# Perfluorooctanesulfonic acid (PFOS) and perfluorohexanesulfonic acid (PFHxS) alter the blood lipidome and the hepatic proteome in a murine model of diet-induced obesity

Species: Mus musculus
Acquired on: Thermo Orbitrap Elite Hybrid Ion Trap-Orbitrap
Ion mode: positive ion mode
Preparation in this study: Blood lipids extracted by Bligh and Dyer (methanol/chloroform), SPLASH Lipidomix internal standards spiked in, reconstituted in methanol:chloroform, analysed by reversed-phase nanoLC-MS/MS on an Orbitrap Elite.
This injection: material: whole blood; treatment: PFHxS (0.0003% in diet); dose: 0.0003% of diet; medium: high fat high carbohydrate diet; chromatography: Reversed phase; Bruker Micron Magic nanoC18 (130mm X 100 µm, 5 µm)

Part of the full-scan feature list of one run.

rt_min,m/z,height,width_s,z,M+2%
24.20,523.304,2.8e4,19,2,-
24.22,531.817,2.4e4,17,2,-
24.55,545.317,4.0e4,15,2,-
24.55,553.830,3.1e4,15,2,-
24.79,578.321,2.2e4,17,2,-
24.79,586.834,2.1e4,17,2,-
24.86,567.330,5.1e4,17,2,-
24.86,575.843,3.9e4,17,2,-
25.08,589.343,6.6e4,15,2,-
25.08,597.856,5.0e4,15,2,-
25.08,600.334,2.6e4,18,2,-
25.08,608.847,2.6e4,15,2,-
25.08,606.370,2.2e4,18,2,-
25.38,611.356,7.0e4,17,2,-
25.38,619.869,5.5e4,14,2,-
25.38,622.347,2.8e4,14,2,-
25.38,630.860,2.7e4,17,2,-
25.38,628.383,1.9e4,17,2,-
25.65,633.369,5.6e4,16,2,-
25.65,641.883,4.0e4,17,2,-
25.65,652.874,1.8e4,17,2,-
25.86,655.382,3.7e4,17,2,-
25.86,663.896,2.6e4,17,2,-
26.11,677.395,2.3e4,15,2,-
27.87,413.077,2.5e4,18,1,4
30.06,523.113,2.9e4,16,1,6
32.88,536.165,6.7e4,846,1,-
33.12,610.184,4.4e4,350,1,-
33.23,467.102,6.9e4,138,-,-
33.43,393.298,7.9e4,66,1,2
33.46,414.269,2.0e4,72,1,-
33.67,377.263,1.4e5,30,-,-
33.77,415.051,8.3e4,37,1,12
33.83,360.028,3.2e4,104,-,-
33.83,361.025,2.5e4,87,-,-
33.83,414.090,2.4e4,154,-,-
34.05,377.263,1.8e5,20,-,-
34.11,441.152,6.7e4,11,1,-
34.11,375.155,2.0e4,11,-,-
34.22,377.263,2.1e5,22,-,-
34.22,359.028,1.5e5,156,-,-
34.22,463.130,3.9e4,23,1,17
34.22,389.112,3.3e4,34,1,15
34.22,373.099,2.6e4,137,-,-
34.40,412.094,3.7e5,156,-,-
34.61,411.094,1.0e6,159,-,-
34.61,413.091,2.0e5,154,-,-
34.68,504.118,2.5e4,12,1,-
34.76,449.167,2.3e4,24,1,-
34.81,427.186,4.2e5,42,1,2
34.81,405.204,1.9e5,50,1,1
34.97,425.157,1.4e5,17,1,-
35.12,415.051,8.8e4,15,1,11
35.18,487.110,1.7e5,113,1,-
35.31,533.097,3.1e4,14,1,-
35.37,425.157,1.9e5,14,1,-
35.45,427.193,1.0e5,15,1,-
35.50,409.163,4.3e5,11,1,-
35.50,387.181,6.6e4,11,1,-
35.56,560.131,8.5e4,71,-,-
36.00,376.259,6.0e6,17,1,3
36.00,398.241,2.5e6,19,1,3
36.00,393.286,6.5e4,13,1,-
36.00,773.491,2.6e4,10,1,-
36.24,616.175,1.9e4,19,1,-
36.45,513.230,1.5e5,16,1,-
36.58,409.176,1.8e6,13,1,2
36.58,387.194,1.5e6,13,1,2
36.58,461.212,3.1e4,13,1,-
36.68,453.173,1.3e5,12,1,-
36.73,437.193,2.2e5,10,1,2
36.73,415.211,5.3e4,10,1,-
36.84,413.074,1.9e5,46,1,12
36.93,485.113,7.6e5,206,1,25
36.93,373.256,2.2e4,11,1,-
37.08,539.209,7.1e5,13,1,4
37.08,534.254,1.2e5,11,1,-
37.08,517.227,6.1e4,11,1,-
37.15,489.070,4.0e4,74,1,-
37.15,359.239,3.6e4,12,-,-
37.15,427.118,2.1e4,20,1,-
37.22,599.266,5.3e4,12,1,-
37.27,506.360,1.3e5,131,1,3
37.61,625.246,1.1e5,8,1,4
37.61,620.290,2.6e4,10,1,-
37.72,475.004,8.7e4,188,-,-
37.72,415.282,3.3e4,13,1,-
37.77,357.278,5.0e4,13,1,-
37.77,685.302,2.0e4,10,1,-
37.86,524.371,2.0e5,144,1,3
37.92,758.568,4.2e4,182,-,-
37.92,352.340,3.4e4,88,-,-
37.95,418.995,2.2e4,153,1,19
38.05,476.003,2.4e4,188,-,-
38.10,633.149,2.4e4,197,-,-
38.10,394.162,2.3e4,15,1,7
38.40,491.052,2.5e4,100,1,-
38.44,490.055,4.2e4,99,-,-
38.50,487.092,2.2e5,21,1,17
38.62,489.055,1.3e5,156,-,-
39.12,577.133,2.7e4,9,1,-
39.16,554.175,1.9e4,171,1,22
39.48,389.112,2.2e4,9,1,15
39.62,559.131,5.4e5,97,1,29
40.13,561.111,8.0e4,21,1,21
40.28,352.340,5.5e4,79,-,-
40.98,469.081,2.3e4,19,1,22
41.05,463.130,7.0e4,13,1,16
41.05,889.231,6.8e4,15,1,67
41.05,563.073,5.9e4,13,-,-
41.05,360.027,5.1e4,13,-,-
41.05,361.025,4.0e4,13,1,-
41.05,635.128,3.7e4,13,-,-
41.05,760.200,3.5e4,29,1,46
41.05,418.996,3.5e4,13,-,-
41.05,577.125,3.2e4,13,1,26
41.05,447.100,2.3e4,16,1,28
41.05,595.136,2.2e4,11,1,-
41.05,741.194,2.1e4,13,1,41
41.05,1115.285,2.0e4,13,-,-
41.05,367.992,1.8e4,82,1,-
41.11,445.120,4.5e5,21,1,20
41.34,504.108,2.5e5,23,-,-
41.34,563.073,1.0e5,23,1,26
41.34,549.021,5.9e4,30,1,27
41.34,633.148,3.9e4,23,1,24
41.34,760.199,3.3e4,23,1,40
41.34,367.992,2.8e4,24,-,-
41.34,758.568,2.6e4,21,1,-
41.41,489.055,4.0e5,23,1,20
41.41,475.003,2.0e5,23,-,-
41.41,418.996,4.4e4,24,1,15
41.41,577.125,3.7e4,21,1,-
41.41,469.081,3.6e4,21,1,17
41.41,477.000,3.4e4,23,-,-
41.41,635.128,2.9e4,32,1,24
41.41,623.039,2.0e4,24,1,32
41.41,637.091,1.9e4,23,1,32
41.48,432.086,3.9e5,23,-,-
41.48,352.340,2.8e5,23,1,1
41.48,447.099,2.9e4,20,1,18
41.48,505.086,2.5e4,23,1,25
41.52,503.107,5.9e5,30,-,-
41.52,373.099,5.0e5,23,-,-
41.52,505.104,1.2e5,26,1,-
41.52,519.138,1.1e5,23,1,18
41.52,433.082,7.5e4,23,-,-
41.52,369.122,2.7e4,16,1,-
41.52,741.193,2.2e4,20,1,41
41.52,375.095,2.0e4,23,1,-
41.58,559.131,2.6e5,32,1,-
41.67,637.304,4.2e4,9,1,7
41.99,469.313,5.0e4,7,1,-
42.58,358.067,9.0e5,26,1,1
42.58,373.099,8.1e5,14,-,-
42.58,559.131,5.3e5,13,1,20
42.58,359.063,1.7e5,25,1,-
42.58,519.138,1.4e5,13,1,24
42.58,374.097,1.1e5,13,1,3
42.58,375.095,3.3e4,14,1,-
43.16,469.081,4.6e4,27,1,17
43.16,709.146,3.6e4,17,1,35
43.16,447.099,3.5e4,33,-,-
43.36,352.340,4.0e5,18,-,-
43.36,537.534,1.3e5,16,1,5
43.36,369.122,4.5e4,16,1,-
43.36,799.180,2.8e4,20,-,-
43.36,856.205,2.4e4,16,-,-
43.36,765.154,2.2e4,16,1,43
43.36,409.115,1.8e4,12,1,22
43.71,543.098,4.1e4,52,1,-
43.71,417.040,1.8e4,56,-,-
44.00,373.103,3.3e4,58,-,-
44.33,373.081,6.3e4,46,-,-
44.40,355.070,2.1e7,29,1,23
44.40,445.120,2.2e6,22,1,20
44.40,633.149,1.1e6,22,1,27
44.40,373.099,9.8e5,19,-,-
44.40,577.125,2.4e5,22,1,22
44.40,359.063,1.8e5,29,1,3
44.40,593.156,1.7e5,19,1,29
44.40,374.097,1.1e5,19,1,-
44.40,628.193,7.7e4,22,1,26
44.40,375.095,3.8e4,22,-,-
44.81,543.099,1.0e5,41,-,-
44.81,564.073,9.6e4,49,-,-
44.81,689.156,9.4e4,36,-,-
44.81,550.021,2.8e4,44,-,-
45.01,352.340,3.1e5,44,1,2
45.01,460.951,2.3e4,49,-,-
45.08,475.003,2.2e5,49,1,18
45.08,563.073,2.1e5,45,-,-
45.08,815.212,1.5e5,41,1,59
45.08,549.021,6.4e4,53,-,-
45.08,369.122,5.2e4,41,-,-
45.08,653.123,3.6e4,41,1,35
45.08,638.092,2.8e4,45,-,-
45.08,623.039,2.4e4,49,1,40
45.15,432.086,1.9e6,68,-,-
45.15,359.028,1.2e6,28,1,13
45.15,667.175,1.0e6,24,1,32
45.15,651.144,7.9e5,28,1,31
45.15,367.992,9.6e4,37,1,13
45.15,418.996,9.1e4,36,1,-
45.15,783.165,8.0e4,20,1,51
45.15,505.088,6.0e4,41,-,-
45.15,565.070,5.1e4,45,1,-
45.15,434.082,4.1e4,68,1,-
45.15,449.113,4.1e4,20,1,-
45.15,373.104,3.9e4,24,-,-
45.15,382.044,2.8e4,44,1,-
45.15,413.058,2.4e4,56,1,-
45.15,799.180,2.1e4,36,1,56
45.54,543.099,3.1e5,25,1,19
45.75,684.202,7.8e5,54,1,36
45.75,689.157,3.5e5,45,1,33
45.81,503.107,3.6e6,75,1,32
45.81,924.268,1.3e5,50,1,71
45.81,873.200,8.8e4,65,-,-
45.81,483.133,6.2e4,29,1,19
45.81,507.100,5.1e4,67,1,-
45.81,876.198,2.9e4,62,-,-
45.88,889.232,1.1e6,54,1,74
45.88,521.118,2.3e5,42,1,19
45.88,1040.266,6.2e4,75,-,-
45.88,857.204,2.9e4,54,-,-
45.88,1003.282,2.0e4,50,1,-
46.09,963.250,1.6e6,62,1,89
46.09,1003.242,5.8e5,46,1,76
46.09,929.224,4.0e5,50,1,66
46.09,1037.268,1.2e5,75,1,85
46.09,741.193,9.0e4,70,1,44
46.09,637.091,6.4e4,99,-,-
46.09,855.205,5.3e4,54,1,-
46.09,1041.265,3.5e4,75,1,21
46.09,1259.324,2.9e4,96,1,-
46.09,639.090,2.4e4,65,1,-
46.09,895.226,2.3e4,57,-,-
46.16,998.286,2.3e5,58,1,68
46.16,1111.286,1.8e5,75,1,96
46.16,1185.305,1.4e5,96,1,108
46.16,947.218,1.2e5,62,1,69
46.16,725.162,7.9e4,37,1,39
46.16,874.200,7.6e4,54,1,-
46.16,1151.278,4.9e4,58,1,95
46.16,906.257,4.8e4,75,1,68
46.16,579.104,4.7e4,75,1,-
46.16,527.158,4.3e4,42,1,20
46.16,782.186,4.1e4,58,-,-
46.16,1226.298,3.6e4,66,1,-
46.16,911.213,3.5e4,54,1,57
46.16,1077.260,3.4e4,62,1,85
46.16,857.184,3.0e4,29,-,-
46.16,727.142,2.7e4,58,1,42
46.16,711.110,2.4e4,75,1,43
46.16,1146.323,2.2e4,75,1,94
46.16,633.149,1.9e4,50,1,-
46.16,448.098,1.9e4,75,-,-
46.37,702.212,6.1e5,54,1,32
46.37,723.140,3.1e4,59,1,40
46.37,1263.322,1.9e4,92,-,-
46.71,495.265,2.3e4,108,-,-
46.85,685.434,2.6e4,67,-,-
46.85,415.073,2.2e4,30,-,-
46.92,707.168,2.7e6,46,1,50
46.92,781.186,7.5e4,26,-,-
46.92,685.186,6.6e4,21,-,-
46.92,1225.298,3.8e4,21,-,-
46.92,783.183,3.3e4,26,1,24
46.92,1228.297,2.9e4,21,-,-
47.20,712.163,3.7e4,46,1,-
47.27,445.120,3.4e6,41,1,23
47.27,361.025,1.2e5,20,-,-
47.27,685.185,5.8e4,16,1,41
47.27,373.103,4.7e4,65,-,-
47.27,449.113,4.1e4,41,-,-
47.27,463.130,3.9e4,20,1,22
47.33,551.327,3.0e4,116,-,-
47.68,610.184,8.9e6,66,1,42
47.68,577.126,4.8e6,53,1,41
47.68,593.158,3.4e6,41,1,42
47.68,615.139,2.1e6,53,1,32
47.68,663.453,5.3e5,45,1,8
47.68,764.572,1.6e5,29,1,15
47.68,505.087,1.5e5,58,1,-
47.68,607.391,8.6e4,53,1,10
47.68,998.286,6.2e4,123,1,91
47.68,631.112,6.0e4,41,1,30
47.68,1151.279,4.5e4,66,-,-
47.68,1153.279,4.5e4,74,1,44
47.68,685.434,4.2e4,37,1,-
47.68,1227.298,4.1e4,66,1,42
47.68,1225.298,3.8e4,66,-,-
47.68,624.198,3.2e4,66,1,30
47.68,1078.261,2.9e4,70,1,55
47.68,767.134,2.2e4,17,1,-
47.68,1148.323,2.0e4,91,1,-
47.68,765.154,2.0e4,62,-,-
47.68,1146.324,1.9e4,70,-,-
47.68,1222.342,1.9e4,111,-,-
47.68,1002.284,1.9e4,78,1,-
47.89,557.151,6.0e4,54,1,23
47.89,911.212,3.4e4,54,1,-
48.09,543.135,3.5e4,49,1,22
48.09,364.357,2.0e4,29,-,-
48.15,930.224,9.3e5,58,1,39
48.15,1152.280,4.4e4,74,-,-
48.15,1226.299,3.9e4,70,-,-
48.15,1077.260,3.3e4,54,-,-
48.15,1147.324,2.0e4,103,-,-
48.22,857.184,1.1e5,33,1,58
48.22,855.205,6.7e4,103,1,-
48.22,906.257,4.1e4,95,1,66
48.22,1001.284,2.9e4,132,-,-
48.22,850.249,2.3e4,107,-,-
48.58,929.265,2.2e4,21,-,-
48.64,367.336,2.1e4,50,1,-
48.86,595.137,4.6e5,49,1,25
48.86,415.073,3.4e4,41,-,-
48.86,636.162,2.7e4,37,1,28
48.91,617.118,7.1e5,37,1,25
48.91,650.177,4.9e4,49,1,26
48.98,601.177,2.3e4,70,-,-
49.05,935.218,2.6e4,49,1,-
49.19,612.165,1.5e5,41,1,29
49.33,357.068,5.7e6,128,1,4
49.33,369.122,1.1e5,68,1,-
49.60,355.070,2.6e7,132,1,-
49.60,415.037,4.6e6,114,1,20
49.60,432.086,2.1e6,119,-,-
49.60,373.098,8.3e5,103,-,-
49.60,367.992,2.8e5,102,1,-
49.60,374.097,8.0e4,114,1,-
49.60,419.031,6.4e4,110,-,-
49.60,375.095,3.9e4,122,-,-
49.60,360.062,2.0e4,97,-,-
49.79,475.003,2.6e5,124,-,-
49.79,374.102,3.8e4,47,-,-
49.79,785.129,2.4e4,55,-,-
49.79,401.021,2.1e4,120,-,-
49.86,889.232,6.3e6,88,1,80
49.86,519.139,2.1e6,43,1,-
49.86,963.250,1.2e6,62,1,71
49.86,651.144,6.3e5,35,1,32
49.86,873.200,5.2e5,39,1,63
49.86,924.268,4.7e5,85,1,65
49.86,563.074,3.9e5,142,1,24
49.86,1111.287,3.4e5,58,1,98
49.86,505.089,2.5e5,54,1,22
49.86,815.212,2.0e5,62,1,60
49.86,521.118,1.8e5,35,1,21
49.86,637.092,1.5e5,93,1,35
49.86,579.106,1.4e5,39,1,30
49.86,667.175,1.1e5,43,1,36
49.86,549.021,1.0e5,142,1,28
49.86,653.123,1.0e5,85,1,42
49.86,947.218,8.6e4,62,1,71
49.86,478.190,8.4e4,35,1,16
49.86,711.110,6.1e4,43,1,41
49.86,532.410,6.1e4,109,-,-
49.86,399.005,5.9e4,105,-,-
49.86,477.000,5.5e4,120,-,-
49.86,623.040,5.4e4,85,1,34
49.86,557.151,4.4e4,27,1,-
49.86,799.181,4.3e4,59,1,46
49.86,565.053,3.4e4,62,-,-
49.86,493.049,3.0e4,89,-,-
49.86,639.071,2.9e4,51,1,43
49.86,534.969,2.7e4,124,1,-
49.86,950.196,2.4e4,35,1,43
49.86,697.058,2.4e4,66,1,-
49.86,713.091,2.1e4,43,-,-
49.86,786.129,2.0e4,76,1,-
49.86,491.035,2.0e4,77,-,-
49.86,1095.255,1.9e4,47,1,-
49.93,1185.306,3.1e5,58,1,106
49.93,402.964,1.1e5,128,1,24
49.93,727.142,5.7e4,43,-,-
49.93,1259.324,5.7e4,62,1,-
49.93,433.047,3.9e4,89,1,25
49.93,433.065,3.0e4,93,-,-
49.93,563.165,2.7e4,31,-,-
49.93,669.155,2.3e4,66,1,-
49.93,1021.237,2.1e4,39,1,69
49.93,442.011,2.1e4,89,-,-
49.99,577.126,7.2e6,76,1,37
49.99,594.158,3.2e6,73,1,17
49.99,929.224,2.4e6,36,1,62
49.99,489.056,2.1e6,85,1,18
49.99,400.985,8.9e5,120,1,17
49.99,418.996,4.3e5,66,1,18
49.99,1037.268,2.6e5,62,1,87
49.99,373.081,1.7e5,130,1,-
49.99,447.100,1.6e5,35,1,20
49.99,565.566,1.5e5,77,1,9
49.99,401.341,1.2e5,28,1,-
49.99,476.003,9.4e4,95,-,-
49.99,1007.240,9.3e4,70,-,-
49.99,1151.279,8.7e4,66,1,96
49.99,1078.261,8.3e4,74,1,-
